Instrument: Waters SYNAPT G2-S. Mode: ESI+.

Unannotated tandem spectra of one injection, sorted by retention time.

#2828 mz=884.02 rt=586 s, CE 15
129.10; 0.45
136.08; 0.42
482.45; 0.37
537.32; 0.51
620.25; 0.45
632.98; 0.57
647.17; 0.37
711.12; 0.47
730.75; 1.00
743.66; 0.38
745.39; 0.53
776.36; 0.43
778.73; 0.42
801.76; 0.69
805.87; 0.40
816.23; 0.36
864.44; 0.35
866.12; 0.80
866.23; 0.39
867.40; 0.47
877.06; 0.63
880.00; 0.39

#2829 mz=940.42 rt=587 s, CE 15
744.58; 0.48
754.96; 0.35
801.57; 0.75
816.18; 0.57
832.73; 0.38
835.14; 1.00
844.44; 0.80
852.97; 0.58
859.10; 0.59
879.59; 0.35
880.80; 0.49
882.05; 0.36
883.09; 0.45
885.03; 0.58
887.45; 0.43
893.04; 0.34
901.40; 0.69
914.75; 0.36
916.84; 0.62
934.58; 0.37
935.26; 0.36
940.82; 0.74

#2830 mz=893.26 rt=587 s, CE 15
84.08; 0.51
119.05; 0.43
129.11; 0.54
133.73; 0.55
729.60; 0.47
736.49; 0.53
748.46; 1.00
761.84; 0.42
775.39; 0.40
786.82; 0.47
787.12; 0.43
801.08; 0.75
815.99; 0.52
824.52; 0.42
852.20; 0.57
863.64; 0.42
865.24; 0.55
866.49; 0.42
881.05; 0.58
884.97; 0.47
887.80; 0.39
893.09; 0.88

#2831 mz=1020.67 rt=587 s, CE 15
108.90; 1.00
508.24; 0.27
694.06; 0.26
810.12; 0.32
817.85; 0.33
840.31; 0.32
845.27; 0.43
846.09; 0.42
879.35; 0.34
889.75; 0.29
890.64; 0.24
892.19; 0.74
947.22; 0.30
954.41; 0.27
962.20; 0.44
979.83; 0.24
984.87; 0.27
998.20; 0.30
998.67; 0.31
1008.18; 0.59
1014.33; 0.45
1017.50; 0.37

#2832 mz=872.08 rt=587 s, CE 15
129.11; 0.45
240.14; 0.36
275.45; 0.33
298.09; 1.00
716.83; 0.39
725.51; 0.42
743.20; 0.39
773.77; 0.33
781.14; 0.64
783.92; 0.34
785.27; 0.60
789.09; 0.36
797.99; 0.45
803.02; 0.39
813.50; 0.32
840.10; 0.46
843.06; 0.49
848.89; 0.43
857.31; 0.51
861.58; 0.60
869.32; 0.37
872.18; 0.52

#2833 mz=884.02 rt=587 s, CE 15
105.07; 0.54
129.10; 0.86
159.09; 0.69
457.35; 0.77
525.82; 0.58
663.25; 0.52
718.68; 0.54
730.10; 0.53
744.89; 0.60
762.57; 0.52
767.41; 0.59
770.68; 1.00
789.99; 0.81
793.50; 0.79
798.59; 0.64
802.29; 0.71
809.61; 0.55
812.99; 0.81
816.44; 0.98
830.30; 0.89
852.75; 0.79
876.00; 0.89

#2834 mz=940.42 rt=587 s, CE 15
498.93; 0.38
643.61; 0.60
653.61; 0.56
720.66; 0.40
748.91; 0.65
789.99; 0.40
790.46; 0.38
816.95; 0.51
839.99; 0.34
852.71; 0.52
860.96; 1.00
901.18; 0.46
906.71; 0.38
913.12; 0.48
915.38; 0.34
926.27; 0.46
930.51; 0.59
934.40; 0.56
935.52; 0.62
937.03; 0.51
937.50; 0.44
940.16; 0.41

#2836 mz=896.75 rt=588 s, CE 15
64.15; 0.44
70.41; 0.54
71.32; 0.46
117.53; 0.41
781.30; 0.45
791.11; 0.74
797.26; 0.42
801.15; 0.48
806.69; 0.89
820.27; 0.62
840.51; 0.54
845.94; 0.51
849.69; 0.74
860.79; 1.00
868.29; 0.66
870.19; 0.49
872.99; 0.89
876.16; 0.73
878.78; 0.78
879.16; 0.44
880.93; 0.56
887.14; 0.53

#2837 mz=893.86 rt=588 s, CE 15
69.30; 0.97
90.12; 0.92
212.49; 0.63
649.58; 0.48
736.97; 0.66
809.39; 0.89
813.44; 0.57
859.49; 0.67
863.60; 0.57
867.29; 0.50
871.21; 0.64
872.88; 0.89
875.22; 0.54
875.36; 0.66
877.95; 0.62
884.23; 0.70
886.88; 0.84
887.94; 0.74
889.10; 0.95
889.52; 0.69
894.12; 1.00
894.17; 0.58

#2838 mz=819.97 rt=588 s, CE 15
129.11; 0.56
159.09; 0.26
233.10; 0.28
244.44; 0.26
257.15; 0.26
604.51; 0.26
635.85; 0.35
654.85; 0.26
665.38; 0.38
732.15; 0.49
748.69; 0.34
761.77; 0.36
762.79; 0.30
767.39; 0.26
773.73; 0.43
776.44; 0.32
787.09; 1.00
788.37; 0.60
792.14; 0.82
810.01; 0.58
815.76; 0.72
816.00; 0.56

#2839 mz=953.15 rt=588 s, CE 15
184.82; 0.29
323.06; 0.94
366.40; 0.28
637.95; 0.27
687.84; 0.34
758.56; 0.26
800.30; 0.35
823.21; 0.32
835.76; 0.53
924.11; 0.32
931.79; 0.30
940.06; 0.34
940.44; 0.49
940.98; 0.33
943.48; 0.30
950.78; 0.34
951.18; 1.00
953.26; 0.61
953.33; 0.43
953.41; 0.37
953.44; 0.85
953.53; 0.57

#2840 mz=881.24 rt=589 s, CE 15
136.08; 0.14
171.82; 1.00
172.32; 0.14
381.57; 0.13
433.42; 0.14
668.76; 0.34
733.11; 0.29
734.43; 0.13
747.37; 0.23
761.48; 0.15
766.32; 0.31
776.20; 0.31
815.62; 0.18
819.18; 0.47
820.94; 0.25
823.86; 0.18
828.23; 0.14
848.27; 0.14
858.69; 0.15
860.46; 0.17
862.35; 0.23
878.10; 0.26

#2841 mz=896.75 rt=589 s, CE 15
120.08; 0.37
337.65; 1.00
625.75; 0.45
715.84; 0.59
729.64; 0.64
768.44; 0.74
793.24; 0.76
804.97; 0.85
818.28; 0.92
822.14; 0.41
834.19; 0.53
848.56; 0.52
854.19; 0.55
859.98; 0.42
861.93; 0.57
864.41; 0.48
882.91; 0.63
883.64; 0.46
888.00; 0.77
893.84; 0.55
896.39; 0.99
896.88; 0.36

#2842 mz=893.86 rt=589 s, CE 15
84.08; 0.52
129.10; 0.53
671.74; 0.94
688.89; 0.48
715.72; 0.41
737.01; 0.63
737.46; 0.60
772.96; 0.43
782.54; 0.41
789.81; 1.00
808.35; 0.51
835.06; 0.49
838.19; 0.43
839.50; 0.82
855.39; 0.58
874.82; 0.39
883.23; 0.65
885.21; 0.39
886.77; 0.49
891.42; 0.73
893.80; 0.63
893.86; 0.84

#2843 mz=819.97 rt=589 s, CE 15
120.08; 0.36
129.10; 0.33
159.10; 0.49
496.25; 0.72
532.10; 0.41
590.34; 0.62
690.34; 0.62
718.56; 0.38
728.86; 0.32
730.98; 0.87
741.42; 0.33
766.80; 0.58
767.02; 0.47
779.95; 0.41
784.19; 0.34
788.78; 0.69
788.82; 0.32
791.93; 0.51
795.15; 0.33
796.62; 1.00
801.08; 0.85
820.30; 0.79

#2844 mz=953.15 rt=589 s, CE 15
342.13; 0.50
672.89; 0.46
673.88; 0.52
738.23; 0.54
768.07; 0.56
787.53; 0.42
886.98; 0.42
905.67; 0.74
928.57; 0.49
928.81; 0.60
929.31; 0.45
933.62; 0.42
936.79; 0.53
938.23; 0.52
941.67; 0.86
948.70; 0.68
949.86; 0.41
951.38; 0.51
953.28; 0.75
953.39; 0.41
953.45; 1.00
953.49; 0.49

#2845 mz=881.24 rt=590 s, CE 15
129.11; 0.40
186.13; 0.34
631.17; 0.38
686.78; 0.38
715.97; 0.31
759.44; 1.00
767.72; 0.40
790.02; 0.30
796.45; 0.29
801.89; 0.56
803.22; 0.58
825.03; 0.66
838.45; 0.65
843.55; 0.32
846.49; 0.29
848.42; 0.30
862.47; 0.29
868.53; 0.34
870.20; 0.60
874.43; 0.44
875.42; 0.31
875.45; 0.56

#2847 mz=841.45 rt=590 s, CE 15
50.24; 0.47
51.41; 1.00
51.90; 0.49
55.01; 0.52
56.25; 0.87
63.02; 0.56
72.67; 0.43
76.51; 0.49
78.25; 0.61
88.08; 0.58
110.81; 0.43
121.77; 0.55
571.49; 0.43
772.03; 0.56
774.98; 0.88
777.16; 0.79
778.75; 0.97
791.69; 0.44
795.79; 0.43
813.73; 0.42
828.21; 0.45
838.88; 0.52

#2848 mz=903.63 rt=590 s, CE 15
120.08; 0.52
151.40; 0.39
238.14; 0.35
620.83; 0.46
660.15; 0.48
712.20; 0.55
724.71; 0.38
775.63; 0.44
796.42; 0.39
808.97; 0.34
815.91; 0.91
817.11; 0.70
821.68; 0.35
822.55; 0.50
827.45; 0.63
836.81; 0.50
853.52; 0.89
867.35; 0.43
872.56; 1.00
889.49; 0.37
890.25; 0.85
896.77; 0.41

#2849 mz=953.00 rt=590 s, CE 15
279.66; 0.65
415.27; 0.28
767.33; 0.29
798.52; 1.00
801.99; 0.33
809.62; 0.34
829.36; 0.33
846.36; 0.45
876.33; 0.49
882.97; 0.23
884.23; 0.29
922.24; 0.23
926.00; 0.37
926.79; 0.41
930.43; 0.68
938.67; 0.23
940.15; 0.31
940.76; 0.31
941.91; 0.91
946.69; 0.46
949.85; 0.23
953.31; 0.28

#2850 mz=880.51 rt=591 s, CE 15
70.07; 0.50
279.10; 1.00
334.43; 0.74
611.83; 0.72
650.36; 0.56
675.27; 0.67
686.78; 0.51
782.20; 0.44
783.00; 0.53
791.33; 0.45
799.42; 0.43
830.61; 0.41
840.58; 0.44
841.14; 0.46
843.09; 0.72
863.80; 0.62
868.44; 0.43
870.77; 0.73
871.55; 0.44
873.81; 0.47
880.13; 0.51
880.62; 0.51

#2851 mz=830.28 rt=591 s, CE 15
86.10; 0.96
120.08; 0.32
136.08; 0.51
157.09; 1.00
196.84; 0.67
199.12; 0.43
411.88; 0.45
509.62; 0.37
545.32; 0.36
622.94; 0.51
657.10; 0.49
688.89; 0.37
692.04; 0.33
703.24; 0.33
768.94; 0.39
787.28; 0.49
794.45; 0.35
796.45; 0.38
801.61; 0.79
803.11; 0.32
809.96; 0.77
812.17; 0.70

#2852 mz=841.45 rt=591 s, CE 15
68.41; 0.57
86.10; 0.77
129.10; 0.67
589.77; 0.95
659.72; 0.65
717.45; 0.52
717.94; 0.51
723.16; 0.89
741.82; 0.67
760.07; 0.95
760.99; 0.77
772.81; 0.54
777.10; 0.79
781.40; 0.85
800.79; 0.54
807.16; 0.52
809.60; 1.00
813.11; 0.78
820.20; 0.69
825.80; 0.68
839.15; 0.61
841.12; 0.60

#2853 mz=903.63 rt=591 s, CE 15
120.08; 0.54
207.29; 0.95
554.34; 0.54
666.97; 0.73
673.00; 0.45
696.07; 1.00
726.58; 0.62
726.80; 0.66
746.13; 0.49
756.51; 0.45
770.81; 0.45
781.29; 0.47
795.15; 0.76
797.52; 0.43
809.47; 0.72
834.24; 0.43
837.44; 0.60
848.70; 0.45
852.70; 0.54
860.21; 0.97
885.73; 0.57
902.10; 0.60

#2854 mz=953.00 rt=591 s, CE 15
683.36; 0.40
725.56; 0.36
776.12; 0.52
792.75; 1.00
831.36; 0.58
832.02; 0.40
843.36; 0.39
850.17; 0.37
852.91; 0.38
853.57; 0.98
854.86; 0.45
856.46; 0.41
877.50; 0.44
894.30; 0.46
920.63; 0.42
934.27; 0.54
942.02; 0.58
950.16; 0.36
952.93; 0.41
953.01; 0.41
953.10; 0.65
953.31; 0.74

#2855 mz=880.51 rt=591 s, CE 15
110.07; 0.49
492.12; 0.44
657.13; 0.53
697.12; 0.36
703.06; 0.78
710.23; 0.60
738.12; 0.62
755.08; 0.40
766.28; 0.36
780.24; 1.00
787.42; 0.36
802.76; 0.73
821.02; 0.50
827.69; 0.41
836.22; 0.61
836.67; 0.51
848.46; 0.71
854.29; 0.46
863.27; 0.62
877.23; 0.51
877.27; 0.40
878.65; 0.63

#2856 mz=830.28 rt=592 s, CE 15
86.10; 0.61
120.08; 0.78
472.66; 0.63
500.94; 0.62
523.93; 0.51
535.65; 0.52
567.47; 0.93
662.35; 0.53
665.35; 0.62
688.18; 0.64
710.86; 0.62
721.06; 0.74
740.64; 0.95
751.17; 1.00
755.03; 0.57
768.92; 0.58
774.54; 0.64
789.06; 0.51
793.61; 0.56
798.71; 0.55
810.31; 0.85
825.64; 0.74

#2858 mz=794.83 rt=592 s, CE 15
50.56; 0.92
55.56; 0.31
60.94; 0.49
66.18; 0.50
68.23; 0.37
79.21; 0.37
84.28; 0.85
84.71; 0.31
98.29; 0.33
106.75; 0.31
127.15; 0.53
135.79; 0.34
148.58; 0.37
290.88; 0.40
337.45; 0.44
346.53; 0.30
743.55; 0.33
746.09; 0.32
751.25; 0.44
771.09; 0.36
778.45; 1.00
784.18; 0.40

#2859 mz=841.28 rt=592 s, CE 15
53.96; 0.35
120.08; 0.39
129.10; 0.65
236.29; 1.00
267.95; 0.73
647.51; 0.43
680.91; 0.34
724.65; 0.35
732.20; 0.48
747.33; 0.46
753.86; 0.98
769.67; 0.48
777.20; 0.35
784.14; 0.51
801.87; 0.62
809.28; 0.53
813.99; 0.76
824.20; 0.90
830.47; 0.58
833.42; 0.67
840.96; 0.38
841.52; 0.92

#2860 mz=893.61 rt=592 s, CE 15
84.08; 0.34
311.53; 1.00
702.85; 0.44
793.16; 0.56
809.08; 0.32
818.43; 0.33
824.08; 0.44
834.09; 0.44
858.21; 0.33
863.91; 0.31
867.59; 0.76
873.76; 0.45
879.73; 0.32
879.79; 0.73
881.84; 0.65
882.34; 0.37
883.77; 0.37
885.05; 0.51
887.86; 0.39
889.41; 0.52
893.48; 0.38
893.82; 0.58

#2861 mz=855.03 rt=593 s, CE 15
86.10; 0.60
170.15; 0.56
540.70; 0.42
608.98; 0.54
658.88; 0.39
692.37; 1.00
694.18; 0.44
701.98; 0.37
724.36; 0.75
736.39; 0.42
769.86; 0.42
773.24; 0.84
783.13; 0.47
791.29; 0.41
793.58; 0.52
804.28; 0.38
804.83; 0.38
815.62; 0.41
821.09; 0.39
830.62; 0.87
846.84; 0.44
847.58; 0.58

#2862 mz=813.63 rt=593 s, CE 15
101.07; 0.20
133.07; 0.21
147.01; 1.00
194.17; 0.71
211.18; 0.24
221.10; 0.19
483.34; 0.22
539.49; 0.21
600.81; 0.25
605.17; 0.35
616.34; 0.21
639.54; 0.22
661.05; 0.22
685.96; 0.23
691.88; 0.24
699.39; 0.27
709.43; 0.19
727.25; 0.21
735.14; 0.46
777.09; 0.19
792.77; 0.19
805.05; 0.19

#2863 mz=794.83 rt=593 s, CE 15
84.08; 0.80
129.11; 0.78
181.06; 0.50
183.12; 0.60
324.59; 0.68
437.25; 0.77
524.80; 0.76
648.28; 0.53
649.85; 0.70
660.90; 0.68
695.76; 0.64
696.74; 0.55
698.42; 0.65
699.84; 0.81
705.59; 0.59
714.06; 0.62
718.49; 0.80
730.41; 0.62
756.60; 0.94
774.50; 0.78
776.82; 1.00
794.45; 0.99

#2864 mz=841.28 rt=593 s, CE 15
84.08; 0.47
534.27; 0.49
548.57; 0.55
575.38; 0.49
576.51; 0.60
585.36; 0.44
612.99; 0.49
666.06; 0.62
697.09; 0.58
702.19; 0.47
709.31; 0.47
714.64; 0.52
717.18; 0.51
747.40; 0.69
763.24; 0.53
770.68; 1.00
790.27; 0.62
808.94; 0.67
811.02; 0.55
816.28; 0.54
818.40; 0.71
829.25; 0.64

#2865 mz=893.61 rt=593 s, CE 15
337.19; 0.47
584.85; 0.49
627.70; 0.84
686.11; 0.45
738.07; 0.68
743.99; 0.92
774.53; 0.65
776.12; 0.56
802.60; 0.75
804.70; 0.57
830.07; 0.48
833.59; 0.50
856.76; 0.62
867.69; 0.45
871.46; 0.64
874.20; 0.99
877.49; 0.46
879.42; 0.84
883.23; 0.50
888.35; 0.96
888.77; 1.00
894.00; 0.47

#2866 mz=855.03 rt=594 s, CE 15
129.10; 0.27
280.16; 0.36
528.24; 0.31
697.94; 0.38
727.88; 0.33
741.26; 1.00
762.22; 0.32
773.67; 0.66
787.90; 0.43
795.96; 0.57
798.14; 0.72
800.42; 0.34
807.96; 0.30
808.77; 0.49
812.42; 0.47
818.27; 0.92
826.19; 0.27
838.82; 0.40
842.66; 0.37
847.18; 0.69
848.46; 0.65
851.85; 0.32

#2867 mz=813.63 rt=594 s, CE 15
110.07; 0.34
155.00; 1.00
281.17; 0.21
306.15; 0.23
421.68; 0.21
495.24; 0.21
554.28; 0.22
597.85; 0.49
606.32; 0.29
614.29; 0.21
616.59; 0.43
629.22; 0.24
698.37; 0.23
729.57; 0.23
734.14; 0.22
751.91; 0.27
760.02; 0.56
788.07; 0.25
794.08; 0.21
804.05; 0.27
804.28; 0.52
813.81; 0.33

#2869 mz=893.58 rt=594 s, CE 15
57.97; 0.60
64.99; 0.32
96.61; 0.38
118.22; 0.51
144.27; 0.38
210.23; 0.44
737.88; 0.52
767.64; 0.34
793.63; 0.35
807.54; 0.54
807.89; 0.41
820.70; 1.00
823.69; 0.50
828.99; 0.39
831.52; 0.37
849.09; 0.40
850.85; 0.41
870.75; 0.34
877.63; 0.49
879.47; 0.36
887.90; 0.44
890.66; 0.66

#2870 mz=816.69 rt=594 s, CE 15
56.15; 1.00
78.22; 0.99
86.10; 0.50
179.12; 0.23
194.39; 0.35
218.81; 0.27
584.78; 0.25
602.35; 0.41
602.67; 0.36
637.95; 0.32
641.35; 0.28
674.41; 0.22
692.36; 0.30
715.15; 0.45
716.47; 0.31
720.90; 0.40
728.16; 0.27
779.76; 0.24
795.50; 0.35
803.45; 0.24
807.97; 0.32
813.95; 0.34

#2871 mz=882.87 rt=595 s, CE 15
111.96; 0.24
129.11; 0.41
163.74; 0.25
496.76; 0.25
546.29; 0.26
654.37; 0.30
662.76; 0.29
741.66; 0.24
753.59; 0.50
759.18; 0.45
785.35; 0.42
789.90; 1.00
837.70; 0.32
840.30; 0.23
840.45; 0.42
844.29; 0.42
848.24; 0.44
851.10; 0.28
859.79; 0.36
873.62; 0.39
877.74; 0.52
878.69; 0.34

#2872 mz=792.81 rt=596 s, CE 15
84.08; 0.56
86.10; 0.58
120.09; 0.94
129.11; 1.00
167.08; 0.64
199.18; 0.60
245.10; 0.66
479.30; 0.45
497.29; 0.54
658.32; 0.46
660.57; 0.66
666.43; 0.53
679.44; 0.45
699.74; 0.73
718.44; 0.55
731.43; 0.48
731.74; 0.45
733.41; 0.75
758.59; 0.47
765.39; 0.65
780.49; 0.59
780.66; 0.60

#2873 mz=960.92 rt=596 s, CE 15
464.57; 0.67
512.76; 0.49
542.10; 0.63
572.27; 0.61
599.78; 0.51
612.36; 0.55
613.82; 0.59
618.82; 0.73
701.57; 0.55
759.64; 0.67
768.18; 0.57
773.41; 0.46
829.47; 0.49
832.28; 0.49
832.94; 0.49
845.75; 0.48
871.77; 0.72
873.46; 0.46
901.74; 0.52
937.33; 0.52
955.03; 1.00
957.99; 0.51

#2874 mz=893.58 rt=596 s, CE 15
104.52; 0.61
120.08; 0.57
129.10; 0.71
599.36; 0.64
623.40; 0.61
628.04; 0.93
631.42; 0.73
667.35; 0.79
699.07; 0.71
701.69; 0.66
717.45; 0.58
799.44; 0.69
807.52; 0.63
829.73; 0.57
839.18; 0.73
840.91; 0.67
859.45; 0.93
873.13; 1.00
887.27; 0.72
887.67; 0.62
890.02; 0.63
890.36; 0.91

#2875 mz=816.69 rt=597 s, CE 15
84.05; 0.53
84.08; 0.70
86.10; 0.52
137.08; 0.55
183.08; 0.50
186.13; 0.50
216.10; 0.59
327.62; 0.50
336.17; 0.68
440.29; 0.61
515.72; 0.57
522.31; 0.50
560.29; 0.50
565.55; 0.79
574.35; 0.60
590.00; 0.83
602.34; 1.00
627.24; 0.73
705.73; 0.84
745.24; 0.50
752.83; 0.88
767.90; 0.91

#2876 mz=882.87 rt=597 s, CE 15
84.05; 0.21
103.06; 0.23
120.08; 0.37
213.08; 0.21
217.14; 0.39
325.46; 0.46
343.13; 0.23
406.84; 0.26
423.54; 0.28
536.32; 0.21
556.81; 0.24
711.59; 0.42
744.53; 0.21
753.97; 0.32
777.74; 0.27
788.46; 0.31
817.19; 0.24
834.68; 0.27
839.23; 0.21
843.12; 0.21
843.67; 0.60
880.30; 1.00

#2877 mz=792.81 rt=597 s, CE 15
70.07; 0.49
84.08; 0.45
136.08; 0.61
153.07; 0.35
388.21; 0.34
481.28; 0.38
527.30; 0.52
565.32; 0.33
585.30; 0.41
590.58; 1.00
590.84; 0.39
621.39; 0.44
629.62; 0.41
637.33; 0.38
656.41; 0.37
667.03; 0.53
678.36; 0.38
699.76; 0.41
744.38; 0.47
761.44; 0.76
774.25; 0.39
784.88; 0.36

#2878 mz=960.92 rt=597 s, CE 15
86.10; 0.65
110.07; 0.32
129.11; 0.48
134.05; 0.33
136.08; 0.41
183.15; 0.33
415.76; 0.34
459.21; 0.44
465.80; 0.69
672.39; 0.34
771.00; 0.41
772.33; 0.37
810.97; 0.44
816.00; 0.32
826.19; 1.00
841.20; 0.38
850.21; 0.47
875.87; 0.33
914.23; 0.41
914.87; 0.40
920.26; 0.58
961.30; 0.34

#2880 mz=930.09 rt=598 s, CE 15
50.83; 0.52
55.91; 0.53
62.53; 0.45
146.11; 0.43
400.35; 1.00
817.11; 0.47
833.47; 0.58
840.28; 0.45
844.89; 0.56
850.91; 0.77
858.93; 0.80
866.79; 0.51
898.83; 0.72
905.35; 0.61
911.23; 0.44
912.11; 0.43
913.72; 0.46
917.26; 0.67
918.57; 0.62
924.22; 0.84
924.66; 0.55
927.41; 0.61

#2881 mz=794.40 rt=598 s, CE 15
201.25; 0.54
352.17; 0.48
424.45; 0.35
543.03; 0.55
571.97; 0.40
621.70; 0.40
644.84; 0.46
666.59; 0.60
673.61; 0.42
673.88; 0.85
682.40; 0.37
694.07; 0.46
714.80; 0.39
722.68; 0.39
736.82; 0.55
741.41; 0.49
756.41; 0.59
762.81; 0.43
767.42; 0.72
768.23; 0.51
770.91; 0.45
784.43; 1.00

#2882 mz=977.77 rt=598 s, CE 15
92.26; 1.00
301.91; 0.51
488.75; 0.46
727.72; 0.52
787.74; 0.51
808.89; 0.35
815.56; 0.40
834.03; 0.33
847.98; 0.39
855.31; 0.41
865.62; 0.34
868.60; 0.35
872.47; 0.38
876.47; 0.38
903.27; 0.37
912.61; 0.55
915.49; 0.42
939.09; 0.34
964.66; 0.72
966.69; 0.34
971.98; 0.39
977.76; 0.69

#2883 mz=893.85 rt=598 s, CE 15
86.10; 0.27
129.10; 0.33
155.16; 1.00
226.93; 0.29
574.88; 0.31
638.38; 0.29
696.16; 0.28
696.26; 0.36
730.23; 0.46
734.64; 0.29
763.71; 0.52
767.27; 0.29
776.41; 0.42
784.64; 0.33
836.14; 0.42
839.83; 0.42
855.91; 0.40
878.80; 0.59
879.59; 0.40
887.71; 0.32
893.85; 0.31
894.00; 0.50

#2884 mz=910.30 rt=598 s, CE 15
165.59; 0.68
285.53; 0.49
465.78; 0.51
590.16; 0.37
658.73; 0.29
688.74; 0.34
689.15; 0.26
706.72; 0.25
741.10; 0.28
757.40; 0.25
757.67; 0.44
760.44; 0.68
763.09; 0.27
773.21; 0.25
789.95; 0.60
796.27; 0.88
814.94; 0.26
841.82; 1.00
851.00; 0.31
892.31; 0.43
894.91; 0.28
905.92; 0.28

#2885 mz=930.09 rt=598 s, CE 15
120.08; 0.52
575.71; 0.48
689.36; 0.67
706.67; 0.49
725.25; 0.57
728.35; 0.55
766.07; 0.87
767.04; 0.64
772.07; 0.44
812.10; 0.77
815.97; 0.68
826.06; 0.84
828.62; 0.74
829.83; 1.00
847.21; 0.71
848.58; 0.57
865.96; 0.56
874.96; 0.68
903.55; 0.46
910.00; 0.80
927.76; 0.76
930.27; 0.72

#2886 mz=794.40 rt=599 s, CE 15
112.08; 0.47
129.11; 0.37
349.06; 0.47
494.79; 0.39
525.30; 0.46
550.02; 0.52
606.40; 0.40
654.86; 0.57
661.01; 0.64
667.17; 0.41
692.29; 0.39
716.53; 1.00
717.94; 0.42
724.76; 0.77
735.22; 0.51
752.59; 0.42
760.95; 0.43
765.31; 0.94
767.83; 0.43
769.83; 0.52
780.27; 0.56
781.35; 0.52

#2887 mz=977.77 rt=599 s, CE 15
195.09; 0.38
566.28; 0.34
575.79; 0.45
593.69; 0.35
709.94; 0.58
730.25; 0.55
738.12; 0.36
753.07; 0.35
756.94; 0.45
772.16; 0.29
791.56; 0.44
800.68; 0.55
820.43; 0.47
821.66; 0.47
827.34; 0.45
830.90; 0.55
870.87; 0.39
873.87; 0.47
915.82; 0.40
958.50; 0.55
968.61; 0.49
974.59; 1.00

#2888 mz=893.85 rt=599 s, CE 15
120.08; 0.31
326.14; 0.36
689.89; 0.32
740.26; 0.33
746.86; 0.45
750.42; 0.33
751.77; 0.39
774.50; 0.34
789.14; 0.33
804.14; 0.31
849.46; 0.35
868.04; 0.43
870.81; 0.94
878.89; 0.53
879.78; 0.42
882.72; 0.48
882.88; 0.40
886.81; 0.50
891.79; 1.00
893.69; 0.70
894.10; 0.68
894.16; 0.61

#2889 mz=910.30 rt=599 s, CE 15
84.08; 0.41
120.08; 0.34
129.10; 0.36
136.08; 0.38
412.79; 0.48
420.17; 1.00
665.72; 0.38
673.81; 0.32
701.37; 0.41
705.64; 0.32
715.07; 0.67
819.84; 0.33
824.97; 0.32
829.00; 0.33
838.25; 0.38
839.58; 0.54
860.07; 0.49
869.33; 0.45
879.63; 0.32
897.12; 0.79
901.34; 0.46
905.64; 0.74

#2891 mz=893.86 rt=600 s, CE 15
55.12; 0.65
58.80; 0.42
78.79; 0.72
88.01; 0.86
89.55; 0.40
142.76; 0.39
158.26; 0.49
277.35; 1.00
323.02; 0.98
821.04; 0.57
827.80; 0.80
833.54; 0.70
843.86; 0.60
854.74; 0.69
860.10; 0.64
861.54; 0.58
867.56; 0.53
883.16; 0.53
883.29; 0.69
886.86; 0.79
890.43; 0.76
892.10; 0.53

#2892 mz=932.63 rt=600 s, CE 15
174.93; 0.37
207.13; 0.96
283.29; 1.00
291.16; 0.33
330.61; 0.36
487.32; 0.28
621.06; 0.29
783.05; 0.38
817.95; 0.60
839.66; 0.27
846.37; 0.61
857.04; 0.36
864.58; 0.37
865.49; 0.33
880.84; 0.31
880.88; 0.32
883.91; 0.28
888.47; 0.36
896.70; 0.30
902.49; 0.50
913.06; 0.28
914.88; 0.63

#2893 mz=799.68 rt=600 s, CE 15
108.73; 0.45
155.09; 0.38
245.10; 0.37
289.93; 1.00
299.18; 0.35
316.80; 0.44
346.26; 0.38
411.53; 0.38
606.20; 0.69
625.92; 0.53
653.83; 0.62
657.95; 0.36
664.04; 0.73
689.20; 0.74
720.08; 0.41
731.64; 0.46
743.73; 0.40
758.41; 0.40
759.40; 0.41
772.03; 0.54
780.25; 0.48
800.05; 0.43

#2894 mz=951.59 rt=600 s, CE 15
60.32; 0.51
120.08; 0.32
247.15; 0.23
421.13; 0.77
584.47; 0.31
690.64; 0.42
743.42; 0.41
756.42; 0.25
794.16; 0.24
820.04; 0.32
825.67; 1.00
833.89; 0.74
877.68; 0.24
896.88; 0.34
906.40; 0.53
909.51; 0.31
930.40; 0.54
941.53; 0.36
943.30; 0.84
946.56; 0.34
951.60; 0.23
951.77; 0.44

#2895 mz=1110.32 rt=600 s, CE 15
99.91; 1.00
249.64; 0.61
648.10; 0.75
688.08; 0.44
750.35; 0.53
778.29; 0.52
832.44; 0.33
860.38; 0.49
866.18; 0.38
885.96; 0.45
933.90; 0.39
934.77; 0.29
1006.23; 0.59
1016.65; 0.50
1046.47; 0.30
1063.11; 0.46
1077.14; 0.46
1104.39; 0.38
1107.32; 0.54
1109.97; 0.46
1110.16; 0.31
1110.59; 0.46

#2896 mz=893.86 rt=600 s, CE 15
120.08; 0.43
129.11; 0.64
719.14; 0.50
796.92; 0.48
815.91; 0.52
819.43; 0.49
824.51; 0.62
840.74; 0.46
855.95; 0.50
859.45; 0.63
861.92; 1.00
863.11; 0.57
869.03; 0.58
879.93; 0.60
882.30; 0.74
882.34; 0.68
882.78; 0.95
887.01; 0.49
888.69; 0.47
893.79; 0.56
893.81; 0.66
893.97; 0.71
